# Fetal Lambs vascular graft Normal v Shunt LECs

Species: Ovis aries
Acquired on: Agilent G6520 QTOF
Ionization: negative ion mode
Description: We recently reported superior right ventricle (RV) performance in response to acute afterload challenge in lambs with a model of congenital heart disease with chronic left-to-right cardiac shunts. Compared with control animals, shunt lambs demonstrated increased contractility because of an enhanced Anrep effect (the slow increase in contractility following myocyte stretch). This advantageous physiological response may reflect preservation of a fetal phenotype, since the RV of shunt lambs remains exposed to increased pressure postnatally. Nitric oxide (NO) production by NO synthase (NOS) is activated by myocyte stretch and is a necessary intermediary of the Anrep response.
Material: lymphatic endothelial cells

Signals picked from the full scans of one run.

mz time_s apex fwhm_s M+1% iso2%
174.083 1831 6.9e2 17 - -
517.156 1831 5.9e2 12 - -
212.102 1831 4.9e2 18 - -
258.953 1832 1.7e3 8 - -
352.897 1832 1.3e3 15 - -
412.870 1832 1.1e3 5 - -
297.188 1832 9.6e2 12 - -
536.868 1832 5.5e2 12 - -
357.030 1832 5.1e2 7 - -
233.074 1833 1.3e3 12 - -
335.941 1833 8.8e2 12 - -
370.908 1833 8.1e2 6 - -
156.968 1833 7.9e2 6 - -
338.931 1833 7.4e2 4 - -
185.178 1833 7.0e2 11 - -
59.024 1833 4.9e2 41 - -
445.021 1833 4.6e2 8 - -
193.077 1834 6.9e2 8 - -
745.035 1834 6.7e2 17 - -
386.857 1835 5.1e2 8 - -
176.066 1836 2.3e3 17 - -
135.987 1836 1.0e3 30 - -
350.898 1838 4.3e2 16 - -
231.013 1840 6.8e2 13 - -
152.057 1840 4.6e2 5 - -
209.094 1841 5.0e2 10 - -
414.917 1842 1.1e3 13 - -
335.941 1843 8.1e2 8 - -
456.872 1845 1.2e3 5 - -
116.085 1845 1.1e3 5 - -
156.963 1845 9.6e2 12 - -
208.959 1845 8.3e2 10 - -
386.862 1845 4.0e2 10 - -
174.973 1846 1.1e3 5 - -
98.964 1846 9.1e2 13 - -
430.875 1846 5.6e2 8 - -
130.108 1846 5.3e2 7 - -
134.988 1846 4.7e2 10 - -
115.089 1847 1.7e3 25 - -
176.946 1847 5.1e2 17 - -
116.973 1849 1.1e3 10 - -
115.053 1849 6.8e2 16 - -
645.009 1849 4.2e2 14 - -
152.048 1851 8.3e2 9 - -
533.858 1852 4.7e2 15 - -
158.142 1854 7.9e2 10 - -
129.073 1854 5.2e2 7 - -
181.004 1854 4.9e2 6 - -
176.063 1855 2.3e3 7 - -
485.181 1855 4.2e2 7 - -
131.007 1857 7.4e2 8 - -
281.009 1857 7.1e2 16 - -
386.853 1857 5.0e2 11 - -
354.892 1858 4.3e2 12 - -
181.016 1859 5.8e2 11 - -
311.198 1860 1.4e3 7 - -
352.892 1860 1.2e3 16 - -
370.904 1860 8.3e2 12 - -
138.034 1860 8.2e2 7 - -
337.929 1860 7.2e2 8 - -
430.872 1860 5.5e2 8 - -
171.159 1861 2.3e3 19 - -
136.952 1861 1.8e3 16 - -
116.976 1861 1.2e3 9 - -
233.951 1861 1.0e3 9 - -
116.088 1861 1.0e3 17 - -
194.948 1863 1.2e3 9 - -
266.179 1863 1.1e3 13 - -
431.023 1863 4.4e2 8 - -
233.075 1865 1.7e3 8 - -
199.192 1865 1.6e3 9 - -
352.897 1865 1.0e3 6 - -
156.967 1865 8.0e2 9 - -
209.091 1869 4.8e2 15 - -
138.039 1871 1.0e3 9 - -
155.968 1871 8.4e2 14 - -
115.051 1873 6.6e2 7 - -
177.065 1874 9.7e2 19 - -
121.045 1875 1.4e3 10 - -
116.090 1877 1.1e3 16 - -
214.942 1877 5.0e2 14 - -
117.014 1877 4.7e2 9 - -
352.892 1878 1.1e3 7 - -
116.084 1878 9.9e2 12 - -
135.986 1879 1.1e3 7 - -
284.301 1879 9.2e2 10 - -
293.208 1879 5.7e2 7 - -
439.156 1879 4.8e2 7 - -
695.017 1879 4.1e2 7 - -
136.953 1880 1.9e3 7 - -
456.874 1880 1.3e3 7 - -
116.976 1880 1.2e3 7 - -
122.983 1880 7.3e2 9 - -
213.207 1880 5.9e2 7 - -
381.013 1880 5.8e2 8 - -
288.934 1880 4.7e2 6 - -
331.020 1881 6.9e2 9 - -
185.171 1882 8.7e2 7 - -
152.057 1883 9.9e2 9 - -
98.968 1883 5.5e2 9 - -
253.053 1883 5.3e2 14 - -
176.949 1884 5.5e2 10 - -
194.953 1886 1.2e3 9 - -
241.250 1886 1.1e3 19 - -
337.944 1886 5.6e2 8 - -
138.038 1887 1.0e3 9 - -
208.962 1887 8.8e2 8 - -
116.979 1888 1.2e3 8 - -
210.952 1888 7.2e2 19 - -
138.961 1888 5.4e2 9 - -
115.095 1889 1.9e3 9 - -
130.109 1889 9.0e2 15 - -
234.956 1889 6.6e2 7 - -
129.072 1889 5.0e2 8 - -
59.020 1893 5.6e2 6 - -
129.107 1895 1.9e3 12 - -
258.948 1895 1.8e3 7 - -
199.193 1895 1.6e3 12 - -
138.034 1895 1.2e3 12 - -
476.893 1895 8.1e2 8 - -
212.101 1895 4.1e2 12 - -
158.142 1897 1.1e3 7 - -
293.919 1897 5.5e2 9 - -
534.863 1898 1.2e3 11 - -
116.085 1898 1.0e3 10 - -
193.075 1898 9.7e2 12 - -
115.055 1898 6.8e2 27 - -
386.856 1898 5.6e2 12 - -
136.954 1899 1.9e3 8 - -
115.090 1899 1.7e3 11 - -
177.062 1900 9.3e2 7 - -
156.967 1900 8.6e2 7 - -
122.984 1902 9.1e2 17 - -
247.088 1902 8.4e2 11 - -
395.907 1902 8.0e2 11 - -
198.976 1902 7.1e2 9 - -
98.964 1902 6.9e2 16 - -
138.958 1902 6.8e2 15 - -
130.105 1902 6.4e2 15 - -
188.964 1902 4.7e2 10 - -
174.077 1902 4.5e2 10 - -
208.958 1903 7.9e2 19 - -
213.208 1903 6.0e2 7 - -
430.883 1907 4.4e2 11 - -
185.173 1910 8.5e2 12 - -
115.089 1912 1.6e3 11 - -
250.168 1912 5.2e2 11 - -
144.083 1913 5.5e2 8 - -
233.070 1914 1.5e3 9 - -
247.083 1914 8.3e2 12 - -
272.910 1914 6.8e2 12 - -
288.941 1914 6.5e2 12 - -
156.965 1917 9.6e2 9 - -
177.062 1917 9.4e2 6 - -
209.092 1917 6.8e2 7 - -
116.977 1918 1.3e3 26 - -
116.086 1918 1.0e3 12 - -
412.860 1918 8.2e2 12 - -
115.053 1918 5.5e2 12 - -
59.023 1921 5.2e2 41 - -
354.895 1927 5.7e2 19 - -
98.963 1927 5.6e2 12 - -
292.921 1929 1.9e3 8 - -
534.860 1929 1.2e3 8 - -
135.986 1929 1.0e3 8 - -
293.214 1929 9.8e2 9 - -
475.888 1929 9.5e2 8 - -
193.077 1929 8.1e2 14 - -
233.952 1929 4.6e2 17 - -
129.108 1930 2.0e3 19 - -
136.952 1930 1.6e3 8 - -
358.916 1930 7.1e2 10 - -
338.932 1930 5.0e2 6 - -
745.012 1930 4.9e2 8 - -
980.109 1930 4.2e2 9 - -
285.130 1931 1.2e3 7 - -
286.941 1931 1.0e3 8 - -
395.909 1931 9.3e2 17 - -
208.955 1931 7.6e2 6 - -
131.007 1931 7.2e2 7 - -
144.085 1931 4.2e2 8 - -
258.947 1932 1.6e3 8 - -
138.035 1932 1.0e3 8 - -
122.982 1932 9.7e2 10 - -
138.957 1932 5.5e2 7 - -
269.271 1932 5.4e2 9 - -
370.909 1933 7.2e2 20 - -
414.911 1933 6.2e2 9 - -
456.875 1934 9.2e2 6 - -
141.033 1934 4.9e2 9 - -
116.976 1935 1.3e3 26 - -
116.087 1935 1.0e3 15 - -
745.041 1935 4.3e2 9 - -
292.927 1936 1.6e3 8 - -
185.176 1936 1.1e3 20 - -
475.897 1936 8.7e2 10 - -
213.211 1936 7.3e2 21 - -
136.956 1938 1.7e3 12 - -
199.195 1938 1.4e3 8 - -
208.097 1938 1.3e3 12 - -
